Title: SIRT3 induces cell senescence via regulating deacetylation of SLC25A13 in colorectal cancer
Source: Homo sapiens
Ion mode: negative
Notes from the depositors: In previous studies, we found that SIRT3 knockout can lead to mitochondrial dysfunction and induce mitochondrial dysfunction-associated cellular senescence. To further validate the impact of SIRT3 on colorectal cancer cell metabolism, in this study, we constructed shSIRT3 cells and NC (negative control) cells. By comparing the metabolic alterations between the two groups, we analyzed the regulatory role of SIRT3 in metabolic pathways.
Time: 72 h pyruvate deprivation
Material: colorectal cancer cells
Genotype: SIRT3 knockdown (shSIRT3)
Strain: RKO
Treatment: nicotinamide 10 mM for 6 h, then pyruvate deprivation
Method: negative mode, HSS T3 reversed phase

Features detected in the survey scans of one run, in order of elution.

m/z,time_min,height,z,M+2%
448.2451,11.58,6.1e5,-,-
825.5447,11.58,5.3e5,-,-
772.5097,11.58,4.5e5,-,-
765.5813,11.58,3.5e5,-,-
876.5021,11.58,2.0e5,-,-
792.6010,11.58,1.9e5,-,-
184.9143,11.58,1.7e5,-,-
89.3970,11.58,1.7e5,-,-
475.1954,11.59,2.2e6,1,-
571.2865,11.59,1.2e6,-,-
594.3751,11.59,1.2e6,1,-
829.5764,11.59,7.8e5,-,-
852.5720,11.59,5.8e5,1,-
816.5716,11.59,3.2e5,-,-
792.5314,11.59,3.1e5,-,-
396.1593,11.59,2.5e5,-,-
732.5152,11.59,2.3e5,-,-
814.5570,11.59,1.9e5,-,-
848.4710,11.59,1.7e5,-,-
819.4931,11.59,1.7e5,-,-
84.9493,11.61,1.7e6,-,-
459.2596,11.61,9.2e5,-,-
458.2044,11.61,8.2e5,-,-
437.2384,11.61,8.0e5,-,-
410.2197,11.61,5.1e5,-,-
789.5442,11.61,5.1e5,-,-
458.2756,11.61,5.1e5,-,-
848.5337,11.61,4.4e5,1,-
492.1787,11.61,3.7e5,-,-
842.5134,11.61,2.0e5,-,-
739.5089,11.61,1.9e5,-,-
351.2161,11.62,7.9e5,1,-
764.5780,11.62,6.3e5,-,-
887.5487,11.62,3.9e5,-,-
526.2917,11.62,2.9e5,-,-
660.2273,11.62,2.0e5,-,-
227.2000,11.62,1.8e5,-,-
83.1692,11.62,1.8e5,-,-
760.5463,11.62,1.7e5,-,-
580.2842,11.64,1.8e6,1,-
536.2971,11.64,1.6e6,1,-
502.2685,11.64,1.3e6,1,39
584.2269,11.64,1.2e6,1,-
979.5969,11.64,1.1e6,1,-
529.2885,11.64,7.0e5,1,-
720.4784,11.64,5.4e5,-,-
550.2530,11.64,2.9e5,-,-
687.5403,11.64,2.9e5,-,-
612.2216,11.64,2.4e5,-,-
531.2708,11.64,1.9e5,-,-
128.0752,11.64,1.8e5,-,-
118.9309,11.64,1.7e5,-,-
723.5123,11.64,1.7e5,-,-
582.3027,11.66,1.4e6,1,-
136.8897,11.66,7.5e5,-,-
253.2155,11.66,5.3e5,-,-
550.1853,11.66,4.4e5,-,-
596.3548,11.66,3.4e5,-,-
135.8929,11.66,3.0e5,-,-
770.4949,11.66,2.6e5,-,-
271.1904,11.66,2.6e5,-,-
367.1566,11.66,2.2e5,-,-
750.5738,11.66,1.8e5,-,-
467.2840,11.67,5.1e5,-,-
752.5309,11.67,2.1e5,-,-
586.3124,11.69,9.6e5,1,-
462.2605,11.69,2.0e5,-,-
239.1275,11.71,1.8e6,-,-
195.1374,11.71,4.9e5,-,-
243.1952,11.71,4.0e5,-,-
592.3591,11.71,3.4e5,1,-
91.0282,11.71,2.6e5,-,-
235.9249,11.71,1.7e5,-,-
540.3178,11.72,1.8e6,-,-
528.2864,11.72,4.3e5,-,-
285.2059,11.72,3.5e5,-,-
141.0175,11.72,1.8e5,-,-
562.3126,11.74,2.2e6,1,-
480.3079,11.74,2.0e6,1,-
84.9493,11.74,1.6e6,-,-
313.2371,11.74,8.1e5,1,-
526.3132,11.74,6.3e5,-,-
273.0909,11.74,5.4e5,-,-
116.0334,11.76,9.6e5,-,-
556.3232,11.76,4.5e5,-,-
943.5752,11.76,3.2e5,1,-
518.2477,11.77,1.1e6,1,-
550.3127,11.77,3.7e5,-,-
483.3165,11.77,2.4e5,-,-
633.3215,11.77,2.1e5,-,-
269.1747,11.77,2.0e5,-,-
408.2500,11.79,1.3e6,-,-
550.1857,11.79,8.8e5,1,-
478.3282,11.79,7.3e5,1,-
550.3488,11.79,2.9e5,-,-
733.5474,11.79,2.7e5,-,-
404.1485,11.79,2.2e5,-,-
584.2969,11.79,1.7e5,-,-
266.1022,11.80,7.9e5,-,-
438.2606,11.80,5.8e5,-,-
311.2215,11.80,5.8e5,-,-
215.1637,11.80,5.1e5,-,-
414.3209,11.80,1.8e5,-,-
265.1797,11.82,8.0e5,-,-
337.2372,11.82,3.1e5,-,-
525.3366,11.82,2.7e5,-,-
259.0964,11.84,1.2e6,-,-
286.1834,11.84,8.0e5,-,-
656.3181,11.84,4.4e5,-,-
154.0491,11.84,1.8e5,-,-
606.2999,11.85,1.7e6,1,-
1031.6282,11.85,1.3e6,1,-
528.2855,11.85,1.2e6,1,29
610.2425,11.85,1.1e6,1,-
555.3029,11.85,6.0e5,-,-
576.2685,11.85,4.0e5,-,-
134.5792,11.85,1.7e5,-,-
582.3389,11.87,3.4e5,-,-
577.3227,11.87,2.4e5,-,-
969.5920,11.87,2.0e5,-,-
554.3084,11.87,1.9e5,-,-
632.3175,11.89,6.0e5,-,-
608.3193,11.89,5.1e5,-,-
993.5912,11.89,4.0e5,-,-
339.1649,11.89,3.1e5,-,-
638.2374,11.89,3.0e5,-,-
315.2526,11.90,1.3e6,-,-
524.3330,11.90,1.1e6,-,-
498.3183,11.90,4.3e5,-,-
544.2635,11.90,2.0e5,-,-
273.0757,11.92,1.8e6,1,-
398.2642,11.92,1.5e6,1,-
496.3027,11.92,4.1e5,1,-
553.3682,11.92,3.1e5,-,-
592.2635,11.92,2.8e5,-,-
438.2605,11.94,6.2e5,-,-
270.2144,11.94,2.5e5,-,-
335.2215,11.94,2.4e5,-,-
624.2007,11.94,2.0e5,-,-
91.0282,11.95,2.2e5,-,-
104.0235,11.95,2.0e5,-,-
134.0453,11.97,1.8e6,-,-
508.3388,11.97,3.0e5,-,-
504.3074,11.97,2.0e5,-,-
580.3596,11.97,2.0e5,-,-
568.2636,11.99,4.2e5,-,-
404.1486,11.99,3.6e5,-,-
600.2012,11.99,2.9e5,-,-
96.0548,11.99,2.0e5,-,-
243.1952,12.00,1.1e6,-,-
293.2110,12.00,4.1e5,-,-
434.2655,12.00,3.2e5,-,-
544.2638,12.00,2.5e5,-,-
464.2761,12.02,1.9e6,1,-
269.2110,12.02,1.2e6,-,-
317.2108,12.02,4.1e5,-,-
576.2008,12.02,2.2e5,-,-
552.3648,12.03,8.9e5,-,-
96.8361,12.03,4.5e5,-,-
267.1953,12.03,2.1e5,-,-
548.2952,12.03,1.9e5,-,-
215.1637,12.05,2.3e5,-,-
580.2324,12.10,3.1e5,1,-
91.0282,12.10,2.3e5,-,-
132.9215,12.11,1.3e6,-,-
101.0225,12.11,8.6e5,-,-
374.1381,12.11,4.1e5,-,-
99.9239,12.13,2.1e6,-,-
286.1834,12.13,5.7e5,-,-
390.2382,12.13,4.3e5,-,-
84.0266,12.13,1.9e5,-,-
502.2922,12.15,1.8e6,-,-
118.9250,12.15,8.5e5,-,-
488.0788,12.15,6.1e5,-,-
528.2710,12.15,3.4e5,-,-
164.0334,12.15,3.1e5,-,-
203.9380,12.15,2.1e5,-,-
96.9582,12.15,2.0e5,-,-
552.3287,12.16,5.4e5,-,-
194.9721,12.16,2.9e5,-,-
241.1796,12.16,1.8e5,-,-
817.5757,12.16,1.8e5,-,-
145.0500,12.18,1.8e6,-,-
228.9927,12.18,1.8e5,-,-
271.2267,12.20,2.0e6,1,-
584.3179,12.20,1.2e6,1,-
422.2660,12.20,4.6e5,-,-
381.2743,12.20,2.0e5,-,-
116.9225,12.20,1.7e5,-,-
343.2264,12.21,4.9e5,1,-
404.1486,12.21,4.5e5,-,-
383.1878,12.21,2.8e5,-,-
132.9215,12.23,2.0e6,-,-
134.0453,12.23,1.5e6,-,-
239.0660,12.24,5.6e5,-,-
313.2371,12.24,5.2e5,-,-
221.1532,12.26,6.2e5,-,-
502.2921,12.28,1.8e6,1,-
614.3439,12.28,1.8e5,-,-
94.0028,12.29,3.4e5,-,-
